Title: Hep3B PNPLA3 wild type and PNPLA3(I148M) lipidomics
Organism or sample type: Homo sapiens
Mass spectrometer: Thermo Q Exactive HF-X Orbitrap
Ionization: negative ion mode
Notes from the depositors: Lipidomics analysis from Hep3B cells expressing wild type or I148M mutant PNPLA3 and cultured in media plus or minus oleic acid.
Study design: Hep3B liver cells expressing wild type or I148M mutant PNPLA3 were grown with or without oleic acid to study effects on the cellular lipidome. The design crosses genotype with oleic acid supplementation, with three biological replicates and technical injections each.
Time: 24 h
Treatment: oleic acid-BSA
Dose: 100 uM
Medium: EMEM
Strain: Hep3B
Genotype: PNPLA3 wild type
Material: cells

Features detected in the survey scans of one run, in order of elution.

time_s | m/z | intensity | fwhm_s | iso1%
720 | 742.6322 | 9.6e4 | 26 | -
720 | 1023.5403 | 8.7e4 | 6 | -
720 | 1530.0540 | 8.4e4 | 4 | 115
720 | 758.3991 | 7.6e4 | 5 | -
720 | 764.1230 | 7.3e4 | 7 | -
720 | 1653.0951 | 6.9e4 | 4 | 88
720 | 211.0971 | 4.8e4 | 24 | -
720 | 705.5188 | 4.3e4 | 10 | -
721 | 900.4980 | 1.7e5 | 10 | 53
721 | 922.5791 | 1.7e5 | 22 | 59
721 | 1512.0967 | 7.3e4 | 11 | 92
721 | 297.1529 | 6.6e4 | 22 | -
721 | 952.5503 | 6.0e4 | 27 | -
721 | 1536.1045 | 5.8e4 | 24 | 90
721 | 216.8790 | 5.6e4 | 20 | -
721 | 727.6005 | 5.6e4 | 23 | -
721 | 229.1441 | 5.0e4 | 10 | -
722 | 810.5658 | 1.9e5 | 16 | -
722 | 762.6000 | 1.9e5 | 32 | -
722 | 214.4435 | 1.3e5 | 17 | -
722 | 1519.1393 | 8.3e4 | 11 | 50
722 | 831.6467 | 7.6e4 | 26 | -
722 | 812.5814 | 6.5e4 | 28 | -
722 | 841.6230 | 5.3e4 | 9 | -
723 | 884.5648 | 2.2e5 | 25 | -
723 | 836.5822 | 2.1e5 | 20 | -
723 | 481.4625 | 1.3e5 | 59 | -
723 | 1538.1130 | 8.3e4 | 8 | -
723 | 672.4980 | 8.1e4 | 18 | -
723 | 798.5254 | 7.9e4 | 9 | -
723 | 454.4348 | 6.9e4 | 25 | -
723 | 744.5984 | 6.2e4 | 19 | -
723 | 499.4353 | 5.7e4 | 39 | -
723 | 818.5433 | 5.1e4 | 4 | -
724 | 249.9778 | 1.3e5 | 41 | -
724 | 1534.0821 | 7.8e4 | 9 | 60
724 | 766.1357 | 5.1e4 | 3 | -
725 | 527.4665 | 7.8e4 | 25 | -
725 | 766.9241 | 6.7e4 | 6 | -
725 | 897.5003 | 5.9e4 | 6 | -
725 | 474.2858 | 5.6e4 | 24 | -
725 | 1478.8703 | 4.8e4 | 4 | -
726 | 796.5118 | 1.7e5 | 14 | -
726 | 903.5173 | 7.9e4 | 7 | 58
726 | 864.4988 | 7.0e4 | 11 | -
726 | 1539.1165 | 3.9e4 | 3 | -
726 | 990.5649 | 5.0e4 | 8 | -
726 | 271.2280 | 4.1e4 | 26 | -
727 | 757.6466 | 3.6e5 | 10 | 43
727 | 837.5860 | 1.0e5 | 23 | -
727 | 509.4936 | 6.1e4 | 41 | -
727 | 858.4841 | 5.9e4 | 3 | -
727 | 302.8319 | 5.6e4 | 14 | -
728 | 760.5502 | 1.8e5 | 21 | -
728 | 848.5439 | 1.6e5 | 10 | -
728 | 736.5508 | 1.3e5 | 19 | 44
728 | 743.5951 | 1.2e5 | 11 | -
728 | 846.5280 | 1.1e5 | 11 | -
728 | 484.9996 | 9.3e4 | 30 | -
728 | 482.3357 | 7.0e4 | 31 | -
728 | 748.6158 | 5.3e4 | 31 | -
728 | 412.3879 | 4.7e4 | 14 | -
728 | 555.4984 | 4.3e4 | 16 | -
729 | 668.5474 | 3.1e5 | 9 | 37
729 | 582.2578 | 1.3e5 | 6 | 42
729 | 582.7753 | 1.1e5 | 7 | 52
729 | 586.6299 | 1.0e5 | 6 | -
729 | 578.4339 | 9.8e4 | 6 | -
729 | 1275.7939 | 9.6e4 | 7 | 74
729 | 1120.0218 | 9.4e4 | 5 | -
729 | 241.9959 | 8.6e4 | 29 | -
729 | 226.9656 | 7.1e4 | 11 | -
729 | 886.5576 | 6.4e4 | 8 | -
729 | 740.5632 | 5.9e4 | 8 | -
729 | 650.1994 | 5.7e4 | 4 | -
729 | 868.5994 | 5.7e4 | 13 | -
729 | 650.8100 | 5.6e4 | 9 | -
729 | 939.5975 | 5.0e4 | 6 | -
729 | 227.0922 | 4.9e4 | 32 | -
729 | 770.4952 | 4.4e4 | 6 | -
729 | 827.6396 | 4.1e4 | 8 | -
730 | 696.4879 | 2.6e5 | 8 | 46
730 | 861.5507 | 2.6e5 | 8 | -
730 | 608.5062 | 8.5e4 | 6 | 44
730 | 203.0596 | 7.8e4 | 40 | -
730 | 426.4034 | 6.0e4 | 25 | -
730 | 786.5683 | 5.9e4 | 11 | -
730 | 316.9477 | 5.7e4 | 19 | -
730 | 645.6867 | 5.7e4 | 8 | -
730 | 789.5305 | 5.6e4 | 10 | -
730 | 716.6162 | 5.2e4 | 16 | -
731 | 1122.7153 | 1.6e5 | 8 | 67
731 | 888.4992 | 1.3e5 | 7 | 49
731 | 882.4825 | 1.2e5 | 6 | 49
731 | 482.4661 | 6.5e4 | 19 | -
731 | 816.5092 | 6.4e4 | 3 | -
731 | 302.8273 | 6.0e4 | 5 | -
731 | 956.4860 | 5.4e4 | 5 | -
731 | 536.5285 | 5.3e4 | 9 | -
731 | 621.5207 | 4.7e4 | 5 | -
732 | 862.5574 | 2.3e5 | 12 | 43
732 | 570.5102 | 1.8e5 | 6 | 35
732 | 934.6472 | 1.7e5 | 6 | 49
732 | 215.0922 | 4.2e4 | 19 | -
733 | 212.9787 | 2.9e5 | 61 | -
733 | 735.5196 | 2.7e5 | 7 | 36
733 | 859.5888 | 1.1e5 | 17 | -
733 | 737.6783 | 9.4e4 | 8 | 49
733 | 453.4313 | 1.6e5 | 64 | -
733 | 795.6353 | 1.0e5 | 19 | -
733 | 638.4978 | 8.6e4 | 5 | -
733 | 719.5861 | 8.4e4 | 32 | -
733 | 207.0882 | 7.1e4 | 29 | -
733 | 468.4501 | 6.2e4 | 15 | -
733 | 242.1760 | 5.4e4 | 15 | -
733 | 1038.4889 | 5.2e4 | 12 | -
733 | 876.4988 | 4.2e4 | 15 | -
733 | 1032.4726 | 4.1e4 | 10 | -
734 | 242.9432 | 1.8e5 | 33 | -
734 | 763.6020 | 1.5e5 | 16 | -
734 | 896.4968 | 1.3e5 | 24 | 54
734 | 244.9852 | 1.2e5 | 63 | -
734 | 970.5022 | 9.6e4 | 14 | -
734 | 805.5605 | 9.2e4 | 4 | -
734 | 967.5529 | 7.0e4 | 4 | -
735 | 248.9727 | 2.2e5 | 57 | -
735 | 880.5322 | 1.6e5 | 12 | 47
735 | 860.5910 | 9.1e4 | 25 | -
735 | 964.4849 | 5.9e4 | 8 | -
735 | 725.5136 | 4.5e4 | 4 | -
735 | 850.5048 | 4.4e4 | 8 | -
736 | 407.1686 | 8.0e4 | 17 | -
736 | 841.6259 | 4.8e4 | 13 | -
737 | 902.5144 | 1.8e5 | 15 | 62
737 | 875.5660 | 1.5e5 | 6 | -
737 | 930.6240 | 5.2e4 | 9 | -
737 | 971.5054 | 5.0e4 | 9 | -
737 | 224.8798 | 4.3e4 | 11 | -
737 | 378.9182 | 3.9e4 | 14 | -
738 | 236.9297 | 5.0e4 | 25 | -
738 | 1410.8455 | 4.5e4 | 7 | -
739 | 825.6340 | 2.9e5 | 14 | 46
739 | 299.9189 | 1.4e5 | 17 | 15
739 | 1233.7838 | 6.4e4 | 6 | 67
739 | 232.9863 | 5.2e4 | 19 | -
739 | 720.5892 | 4.7e4 | 16 | -
740 | 769.5743 | 1.2e5 | 18 | 62
740 | 902.6014 | 6.2e4 | 4 | -
740 | 310.9310 | 5.9e4 | 26 | -
740 | 661.4820 | 5.4e4 | 9 | -
740 | 264.9343 | 5.2e4 | 15 | -
740 | 226.9781 | 2.9e5 | 13 | -
740 | 271.0159 | 1.1e5 | 14 | -
740 | 228.9055 | 6.3e4 | 12 | -
740 | 384.9352 | 5.7e4 | 13 | -
740 | 961.6664 | 4.9e4 | 6 | -
741 | 329.0325 | 1.1e5 | 19 | -
741 | 300.0964 | 8.8e4 | 23 | -
741 | 314.1120 | 4.6e4 | 13 | -
742 | 799.5501 | 3.6e5 | 6 | 79
742 | 864.5724 | 7.1e4 | 7 | -
742 | 836.5820 | 6.2e4 | 7 | -
742 | 304.9139 | 5.3e4 | 23 | -
742 | 212.9104 | 5.2e4 | 14 | -
742 | 990.5657 | 4.4e4 | 9 | -
742 | 699.5188 | 4.3e4 | 7 | -
742 | 755.4845 | 3.8e4 | 9 | -
743 | 755.5433 | 2.2e5 | 11 | -
743 | 960.6632 | 8.8e4 | 7 | -
743 | 202.9284 | 3.8e4 | 12 | -
744 | 724.5298 | 5.7e4 | 6 | -
744 | 486.9968 | 4.0e4 | 10 | -
745 | 794.6324 | 3.6e5 | 33 | -
745 | 625.5159 | 6.0e4 | 4 | -
745 | 645.4490 | 4.4e4 | 13 | -
746 | 812.5818 | 3.0e5 | 10 | -
746 | 911.5718 | 1.6e5 | 5 | -
746 | 1207.7683 | 1.2e5 | 5 | 81
746 | 979.5606 | 6.1e4 | 4 | -
746 | 666.5105 | 3.8e4 | 8 | -
747 | 762.5668 | 3.2e5 | 7 | 41
747 | 948.5931 | 1.6e5 | 6 | -
747 | 827.5643 | 1.5e5 | 5 | -
747 | 946.5804 | 1.4e5 | 4 | -
747 | 905.5570 | 8.3e4 | 4 | -
748 | 801.6140 | 2.8e5 | 6 | 56
749 | 914.5352 | 2.3e5 | 4 | -
749 | 1614.1637 | 1.9e5 | 3 | -
749 | 779.9652 | 2.0e5 | 3 | -
749 | 562.5199 | 1.5e5 | 8 | -
749 | 216.8790 | 7.1e4 | 4 | -
750 | 908.5206 | 3.4e5 | 4 | -
750 | 1606.1238 | 2.3e5 | 3 | -
751 | 772.2684 | 3.1e5 | 6 | -
751 | 784.9303 | 2.9e5 | 6 | -
752 | 1526.1126 | 2.8e5 | 8 | 92
752 | 940.5504 | 2.7e5 | 12 | -
754 | 302.8287 | 2.4e5 | 27 | -
755 | 201.3946 | 3.5e5 | 14 | -
755 | 425.4004 | 1.7e5 | 7 | -
756 | 201.3999 | 3.0e5 | 15 | -
756 | 302.8326 | 2.0e5 | 6 | -
757 | 918.5550 | 2.9e5 | 13 | -
757 | 709.6476 | 2.6e5 | 5 | -
758 | 875.5701 | 3.5e5 | 10 | -
758 | 1578.1394 | 3.0e5 | 11 | -
760 | 1594.1777 | 3.5e5 | 13 | -
760 | 1658.1550 | 3.2e5 | 11 | 115
761 | 207.8988 | 2.4e5 | 15 | -
762 | 944.5721 | 2.1e5 | 13 | -
762 | 831.1620 | 3.6e5 | 9 | 175
763 | 649.5145 | 2.5e5 | 11 | -
763 | 207.9038 | 2.2e5 | 12 | -
766 | 207.6535 | 3.2e5 | 15 | -
766 | 847.5831 | 2.7e5 | 9 | -
766 | 786.5240 | 2.5e5 | 5 | -
766 | 212.9786 | 2.1e5 | 3 | -
766 | 760.5147 | 2.1e5 | 4 | -
766 | 966.5660 | 2.0e5 | 10 | -
767 | 584.5259 | 3.6e5 | 7 | -
767 | 1649.1573 | 3.3e5 | 3 | 86
767 | 963.6274 | 3.3e5 | 11 | -
767 | 882.6119 | 3.2e5 | 22 | -
767 | 888.5759 | 2.8e5 | 8 | -
767 | 838.6292 | 2.6e5 | 10 | -
767 | 716.8759 | 2.5e5 | 7 | -
767 | 710.9655 | 2.3e5 | 5 | -
768 | 1434.0515 | 3.5e5 | 4 | -
769 | 1570.1049 | 1.9e5 | 8 | -
769 | 1641.1834 | 1.7e5 | 4 | -
770 | 806.5384 | 1.8e5 | 7 | -
771 | 860.5921 | 3.5e5 | 7 | -
772 | 1596.1188 | 2.6e5 | 8 | 102
773 | 828.5754 | 1.8e5 | 5 | -
774 | 1009.9046 | 2.8e5 | 5 | -
774 | 857.5308 | 1.7e5 | 6 | -
775 | 826.5009 | 3.4e5 | 9 | -
775 | 878.5129 | 3.0e5 | 7 | -
775 | 736.6405 | 2.6e5 | 5 | -
775 | 281.2489 | 2.9e5 | 7 | -
776 | 856.5273 | 3.6e5 | 10 | -
776 | 764.5340 | 2.3e5 | 9 | -
776 | 792.5224 | 1.5e5 | 5 | -
777 | 1578.1436 | 3.5e5 | 10 | 61
777 | 439.4157 | 2.3e5 | 63 | -
779 | 1532.0732 | 2.5e5 | 6 | 100
779 | 731.6212 | 2.1e5 | 8 | -
780 | 766.6691 | 2.7e5 | 8 | -
780 | 761.3834 | 2.7e5 | 5 | -
781 | 850.5008 | 2.8e5 | 9 | -
781 | 773.7775 | 2.8e5 | 5 | -
781 | 1576.1318 | 2.5e5 | 10 | 93
781 | 922.5801 | 1.4e5 | 18 | -
781 | 902.5160 | 3.6e5 | 12 | 73
781 | 473.2825 | 2.1e5 | 21 | -
781 | 701.5837 | 1.9e5 | 18 | -
781 | 1075.8854 | 1.8e5 | 11 | -
781 | 1045.8577 | 1.3e5 | 5 | -
782 | 302.8275 | 1.6e5 | 6 | -
783 | 664.5151 | 2.4e5 | 8 | -
783 | 1559.0906 | 1.9e5 | 8 | -
785 | 214.4398 | 2.2e5 | 5 | -
785 | 760.5148 | 1.9e5 | 46 | -
785 | 784.5119 | 1.5e5 | 9 | -
786 | 719.5337 | 1.6e5 | 6 | -
786 | 786.5289 | 1.2e5 | 31 | -
786 | 1583.0990 | 1.1e5 | 6 | -
786 | 1076.8881 | 1.0e5 | 11 | -
786 | 716.5597 | 9.5e4 | 7 | -
787 | 826.5608 | 2.9e5 | 16 | 62
787 | 828.5751 | 1.8e5 | 26 | -
787 | 727.6478 | 1.3e5 | 7 | -
788 | 866.5831 | 1.3e5 | 9 | -
788 | 934.5347 | 1.1e5 | 19 | -
788 | 1591.1703 | 1.0e5 | 12 | -
788 | 650.5173 | 8.5e4 | 6 | -
788 | 1045.8593 | 7.5e4 | 12 | -
788 | 743.5957 | 6.7e4 | 3 | -
788 | 397.3687 | 5.3e4 | 70 | -
788 | 843.5383 | 2.7e5 | 6 | 51
788 | 1327.8120 | 1.3e5 | 10 | -
788 | 922.5134 | 9.7e4 | 6 | -
788 | 583.5311 | 7.7e4 | 11 | -
788 | 222.8779 | 7.7e4 | 22 | -
788 | 1017.8383 | 7.5e4 | 11 | -
788 | 904.5274 | 6.6e4 | 7 | -
788 | 804.9901 | 4.5e4 | 7 | -
789 | 481.3322 | 1.7e5 | 24 | -
789 | 214.1346 | 1.3e5 | 237 | -
789 | 804.6643 | 1.2e5 | 14 | -
789 | 454.4348 | 9.8e4 | 68 | -
789 | 701.5142 | 8.5e4 | 4 | -
789 | 1564.1512 | 7.4e4 | 7 | -
789 | 702.5877 | 7.1e4 | 20 | -
789 | 764.5284 | 6.4e4 | 16 | -
789 | 830.1500 | 6.1e4 | 7 | -
790 | 924.5946 | 1.4e5 | 46 | -
790 | 830.6852 | 1.4e5 | 17 | -
790 | 830.5003 | 1.3e5 | 18 | -
790 | 704.5233 | 1.3e5 | 11 | -
790 | 820.5632 | 9.7e4 | 12 | -
790 | 201.1444 | 4.8e4 | 13 | -
791 | 960.5513 | 1.3e5 | 22 | -
791 | 775.5964 | 1.2e5 | 12 | -
791 | 846.5481 | 9.8e4 | 24 | -
791 | 907.6272 | 7.9e4 | 8 | -
791 | 817.5721 | 7.6e4 | 9 | -
791 | 1548.1183 | 7.6e4 | 6 | -
791 | 1044.8574 | 7.3e4 | 11 | -
791 | 831.0190 | 6.4e4 | 7 | -
791 | 426.4037 | 5.0e4 | 11 | -
791 | 811.2711 | 4.9e4 | 6 | -
791 | 727.6007 | 4.6e4 | 20 | -
791 | 207.6530 | 3.9e4 | 16 | -
792 | 830.6655 | 1.0e5 | 8 | -
792 | 772.5775 | 6.7e4 | 16 | -
792 | 944.5723 | 6.2e4 | 19 | -
792 | 882.5472 | 4.1e4 | 10 | -
793 | 1532.0834 | 5.1e4 | 11 | -
794 | 425.4002 | 1.6e5 | 48 | -
794 | 940.5502 | 1.5e5 | 28 | 49
794 | 900.5852 | 1.4e5 | 18 | -
794 | 1002.5211 | 4.8e4 | 21 | -
794 | 776.6001 | 4.7e4 | 13 | -
794 | 257.1758 | 4.0e4 | 15 | -
795 | 863.5667 | 1.6e5 | 8 | -
795 | 874.5705 | 8.9e4 | 18 | -
795 | 1008.4730 | 7.8e4 | 12 | -
795 | 914.5511 | 5.9e4 | 18 | -
795 | 924.5115 | 5.5e4 | 14 | -
795 | 748.4711 | 5.5e4 | 9 | -
795 | 736.6786 | 4.8e4 | 10 | -
795 | 841.6264 | 4.2e4 | 15 | -
796 | 878.5140 | 3.5e5 | 9 | 43
796 | 872.4981 | 2.2e5 | 14 | 65
796 | 946.5017 | 1.3e5 | 15 | 44
796 | 1503.1192 | 1.2e5 | 10 | 40
796 | 826.5015 | 1.1e5 | 6 | -
796 | 940.4855 | 9.6e4 | 11 | -
796 | 1486.0856 | 9.1e4 | 6 | 93
796 | 742.1775 | 7.3e4 | 5 | -
796 | 715.6130 | 7.3e4 | 27 | 43
796 | 798.5270 | 7.1e4 | 12 | -
796 | 1597.1191 | 4.9e4 | 8 | 79
796 | 1379.8415 | 2.3e5 | 8 | 88
796 | 1530.1372 | 8.2e4 | 6 | -
796 | 763.6049 | 7.7e4 | 25 | -
796 | 838.5976 | 7.6e4 | 11 | -
796 | 751.5474 | 6.3e4 | 6 | -
796 | 1533.0893 | 5.3e4 | 3 | -
796 | 823.6223 | 4.4e4 | 6 | -
797 | 1192.7579 | 1.9e5 | 8 | 72
797 | 214.4446 | 9.6e4 | 3 | -
797 | 297.1623 | 5.4e4 | 18 | -
797 | 227.0923 | 5.3e4 | 15 | -
797 | 830.1628 | 4.6e4 | 13 | -
797 | 831.0420 | 4.5e4 | 15 | -
797 | 748.6171 | 4.4e4 | 17 | -
797 | 485.4204 | 4.3e4 | 9 | -
797 | 484.4453 | 3.9e4 | 9 | -
798 | 1221.7846 | 4.9e4 | 7 | -
799 | 666.5101 | 8.7e4 | 78 | -
799 | 1028.5374 | 6.5e4 | 17 | -
800 | 915.5987 | 2.3e5 | 6 | 60
800 | 853.6444 | 1.5e5 | 17 | -
800 | 800.5608 | 7.0e4 | 9 | -
800 | 825.6346 | 6.8e4 | 22 | -
800 | 859.5853 | 6.7e4 | 23 | -
800 | 869.5618 | 6.0e4 | 7 | -
800 | 901.5858 | 4.6e4 | 12 | -
800 | 1014.4891 | 4.4e4 | 13 | -
800 | 868.6078 | 4.3e4 | 17 | 65
800 | 1096.5228 | 3.8e4 | 12 | -
801 | 839.5633 | 1.6e5 | 13 | 85
801 | 761.5170 | 6.8e4 | 40 | -
802 | 957.5695 | 2.2e5 | 6 | 55
802 | 803.5653 | 1.8e5 | 61 | -
802 | 966.5662 | 1.7e5 | 28 | 56
802 | 1034.5536 | 6.5e4 | 28 | 70
802 | 622.5420 | 6.0e4 | 7 | -
802 | 720.5907 | 4.7e4 | 10 | -
802 | 230.9859 | 4.2e4 | 19 | -
802 | 645.4498 | 4.1e4 | 22 | -
802 | 623.5448 | 3.9e4 | 4 | -
803 | 777.6361 | 1.8e5 | 11 | 42
803 | 843.5918 | 8.3e4 | 24 | -
803 | 1025.5576 | 7.7e4 | 4 | -
803 | 690.5302 | 6.8e4 | 6 | -
803 | 804.6469 | 5.3e4 | 10 | -
803 | 312.1720 | 4.3e4 | 14 | -
803 | 811.5803 | 9.9e4 | 16 | -
803 | 1345.7971 | 7.9e4 | 5 | 60
803 | 842.5901 | 6.7e4 | 15 | -
803 | 863.6018 | 6.5e4 | 14 | -
803 | 822.5277 | 5.5e4 | 8 | -
803 | 239.1287 | 4.1e4 | 18 | -
804 | 803.6275 | 7.4e4 | 22 | -
804 | 873.6705 | 6.1e4 | 14 | 69
805 | 829.5944 | 1.6e5 | 14 | -
805 | 842.5326 | 1.0e5 | 8 | -
